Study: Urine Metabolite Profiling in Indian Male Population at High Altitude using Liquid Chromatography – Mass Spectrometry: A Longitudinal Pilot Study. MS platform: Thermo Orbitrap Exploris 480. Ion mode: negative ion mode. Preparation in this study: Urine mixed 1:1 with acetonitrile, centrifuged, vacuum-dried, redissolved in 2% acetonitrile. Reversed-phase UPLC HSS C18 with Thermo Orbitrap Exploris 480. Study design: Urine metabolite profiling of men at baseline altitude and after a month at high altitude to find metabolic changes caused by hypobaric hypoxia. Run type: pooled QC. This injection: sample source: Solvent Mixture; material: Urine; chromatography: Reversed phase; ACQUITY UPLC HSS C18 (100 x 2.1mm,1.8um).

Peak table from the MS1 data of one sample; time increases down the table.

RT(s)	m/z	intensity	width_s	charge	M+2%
383	233.0116	1.3e7	5	-	-
383	345.1178	1.2e7	6	1	-
383	367.2223	9.3e6	5	1	-
383	401.1801	8.0e6	17	-	-
383	385.1126	3.6e6	6	-	-
383	372.1107	3.5e6	4	-	-
383	353.0863	3.5e6	5	-	-
383	379.1957	3.2e6	15	-	-
383	535.1808	2.9e6	8	-	-
383	433.1699	2.6e6	20	-	-
383	555.2363	1.7e6	4	-	-
384	582.1709	9.3e6	4	1	-
384	229.1072	8.7e6	4	-	-
384	557.2582	8.0e6	3	-	-
384	421.1699	8.0e6	11	-	-
384	548.2152	4.6e6	4	1	-
384	183.1021	4.4e6	5	-	-
384	246.9908	3.5e6	8	-	-
384	202.1157	3.4e6	4	-	-
384	331.1210	3.0e6	7	-	-
384	259.0635	2.5e6	6	-	-
385	465.1959	1.1e7	7	1	-
385	203.1281	6.3e6	4	-	-
385	435.1855	6.2e6	7	1	-
385	393.1751	5.9e6	8	-	-
385	469.2173	4.2e6	8	1	-
385	162.0224	3.8e6	5	-	-
385	353.1227	3.0e6	15	-	-
385	430.1887	2.7e6	4	-	-
385	275.1490	2.4e6	5	-	-
386	241.1072	1.4e7	12	-	-
386	459.1491	1.3e7	9	-	-
386	259.1177	7.4e6	5	-	-
386	419.1079	4.3e6	5	-	-
386	389.1261	4.2e6	10	-	-
386	330.1005	3.8e6	9	-	-
386	164.0347	3.0e6	5	-	-
386	368.0794	3.0e6	5	-	-
386	807.3626	3.0e6	5	1	-
386	739.3005	2.9e6	5	-	-
386	257.1021	2.9e6	7	-	-
386	261.0363	2.5e6	4	-	-
386	127.0146	2.3e6	57	-	-
386	825.3372	2.2e6	5	-	-
386	421.2062	2.0e6	8	-	-
386	449.1648	1.9e6	4	-	-
386	821.3420	1.9e6	10	-	-
386	807.3266	1.7e6	5	-	-
386	781.3469	1.7e6	4	-	-
387	255.1228	1.0e7	5	-	-
387	563.1420	9.3e6	5	1	-
387	386.1263	5.4e6	5	-	-
387	281.1384	5.1e6	6	-	-
387	443.1544	5.0e6	7	-	-
387	342.1543	4.3e6	4	-	-
387	303.0897	3.1e6	5	-	-
387	234.9731	2.9e6	7	-	-
387	561.1262	2.7e6	6	-	-
387	273.1697	2.7e6	5	-	-
387	320.1162	2.6e6	16	-	-
387	735.2693	2.2e6	6	-	-
387	244.1181	2.1e6	6	-	-
387	395.0969	1.8e6	14	-	-
387	139.0761	1.8e6	5	-	-
387	819.3268	1.8e6	7	-	-
387	533.1678	1.7e6	15	-	-
387	283.0272	1.7e6	12	-	-
388	415.0324	1.4e7	6	1	-
388	615.1366	9.8e6	7	1	-
388	585.1262	9.5e6	6	1	-
388	361.0585	8.6e6	7	1	-
388	273.1333	7.9e6	6	-	-
388	427.1594	6.7e6	16	1	-
388	355.1020	5.9e6	7	1	-
388	394.0949	3.2e6	5	-	-
388	360.1109	3.2e6	4	-	-
388	383.0969	3.0e6	15	-	-
388	357.1541	3.0e6	20	-	-
388	344.1159	2.9e6	12	-	-
388	311.0761	2.3e6	5	-	-
388	551.1783	1.8e6	8	-	-
388	803.3313	1.7e6	19	-	-
389	349.1490	1.1e7	5	1	-
389	248.0918	8.8e6	4	-	-
389	343.1385	8.7e6	7	-	-
389	262.1108	6.8e6	5	-	-
389	549.1640	5.6e6	18	-	-
389	390.1577	5.3e6	5	-	-
389	381.1176	3.0e6	23	-	-
389	439.1052	2.8e6	4	-	-
389	306.9941	2.3e6	5	-	-
389	315.1187	2.3e6	6	-	-
389	479.2118	1.8e6	8	-	-
389	315.1439	1.7e6	21	-	-
389	318.1005	1.7e6	9	-	-
389	380.1732	1.6e6	16	-	-
390	329.1231	1.4e7	6	1	-
390	287.1489	1.4e7	10	-	-
390	236.0919	1.2e7	5	-	-
390	472.2356	8.9e6	4	-	-
